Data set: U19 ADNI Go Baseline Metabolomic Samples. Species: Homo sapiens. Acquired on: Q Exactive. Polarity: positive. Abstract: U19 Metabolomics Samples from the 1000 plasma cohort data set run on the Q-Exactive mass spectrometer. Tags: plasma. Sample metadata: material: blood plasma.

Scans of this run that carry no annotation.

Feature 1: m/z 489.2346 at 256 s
       m/z  INTENSITY
   52.0737         37
   59.0734         32
   80.9483        999
   82.9454        311
   90.9769        241
  114.0858         40
  124.1409         39
  137.9326         40
  152.1299         49
  158.9641         90
  174.0137         44
  191.0478         45
  193.8778         47
  216.9227         80
  226.9517        132
  227.1631         43
  372.0925         41
  453.2589        122

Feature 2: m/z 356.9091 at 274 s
       m/z  INTENSITY
   80.9483         94
   82.9454         73
   85.9266         35
   90.9770        999
   94.1041         33
   96.9222         40
  103.0069         37
  217.2123         39
  220.9344        637
  288.9215        244

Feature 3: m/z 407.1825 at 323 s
       m/z  INTENSITY
   54.9290         40
   66.9146         49
   70.0233         57
   80.9483        185
   89.0602         44
   90.9770        538
  158.9640         63
  160.0396         45
  163.8172         46
  165.1725         52
  204.9574         57
  220.9340        119
  266.2602         49
  272.9442         53
  285.7101         48
  395.2827         57
  397.3495         51
  407.1824        999

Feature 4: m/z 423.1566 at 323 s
       m/z  INTENSITY
   80.9483        164
   82.9454        189
   90.9770        999
  107.9607         36
  141.9749         31
  158.9640         90
  213.1847         73
  218.9195         74
  220.9343        517
  226.9514         77
  258.8937         60
  287.1589         60
  288.9218        269
  289.1751         56
  371.9036         42

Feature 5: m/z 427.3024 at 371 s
       m/z  INTENSITY
   64.9780         22
   75.0273         20
   79.0381         23
   80.9482         68
   90.9771        191
   96.9221         26
   97.0420         22
   99.9335         21
  112.9254         24
  113.9485         25
  120.8478         24
  156.9867         35
  207.0134         30
  237.1967         26
  272.8574         32
  294.3492         23
  427.3022        999

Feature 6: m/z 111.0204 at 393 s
       m/z  INTENSITY
   52.0451         32
   58.0659         37
   69.0454        102
   70.0658        103
   72.9377         62
   77.9993         54
   83.0610         66
   87.0045        999
   88.0047        667
   89.0025        263
   93.0451         40
   96.0097        152
   97.0098        549
   98.0075        163
  101.0220         32
  106.0151         44

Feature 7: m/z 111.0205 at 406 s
       m/z  INTENSITY
   69.0454         92
   70.0294         56
   70.0658        113
   72.9379         58
   77.9993         39
   83.0607         39
   84.9320         36
   87.0045        999
   88.0047        974
   89.0024        369
   91.8868         37
   93.8863         31
   96.0097        126
   97.0099        624
   98.0076        186
  106.0150         70

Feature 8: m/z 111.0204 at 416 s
       m/z  INTENSITY
   54.0347         42
   69.0455        127
   70.0296         38
   70.0657        178
   82.9193         40
   83.0610         70
   87.0045        792
   88.0047        999
   89.0024        289
   93.0454         47
   95.0610         47
   96.0098         51
   97.0099        697
   98.0079        156
  104.9425         40

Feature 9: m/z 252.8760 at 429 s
       m/z  INTENSITY
   55.0550         53
   57.0707         74
   60.0452         84
   65.8943         30
   69.0705        176
   71.0861         44
   80.9484         32
   83.0861         99
   90.9773         35
   97.1016        118
  111.1170         46
  132.1689         32
  184.8889        999
  185.8893        107
  212.2375        193
  242.8467         30

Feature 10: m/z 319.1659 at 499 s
       m/z  INTENSITY
   87.9797         19
   90.9771        210
   98.0231         19
  113.8878         21
  171.9504         19
  184.8884         36
  215.8835         28
  234.8601         47
  242.8819         46
  243.8792         33
  250.9169         27
  255.8802         43
  256.8436         81
  272.8928         58
  273.8568         51
  273.8903         45
  274.8548        150
  277.8728         29
  296.9059         54
  319.1660        999

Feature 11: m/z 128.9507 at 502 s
       m/z  INTENSITY
   77.9992         86
   86.0068         65
   87.0044        999
   96.0096        115
  111.9685         42
  112.9669         38
  113.9638        643

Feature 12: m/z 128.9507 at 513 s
       m/z  INTENSITY
   77.9993         78
   86.0068         66
   87.0045        999
   96.0096        116
  111.9685         45
  113.9638        627
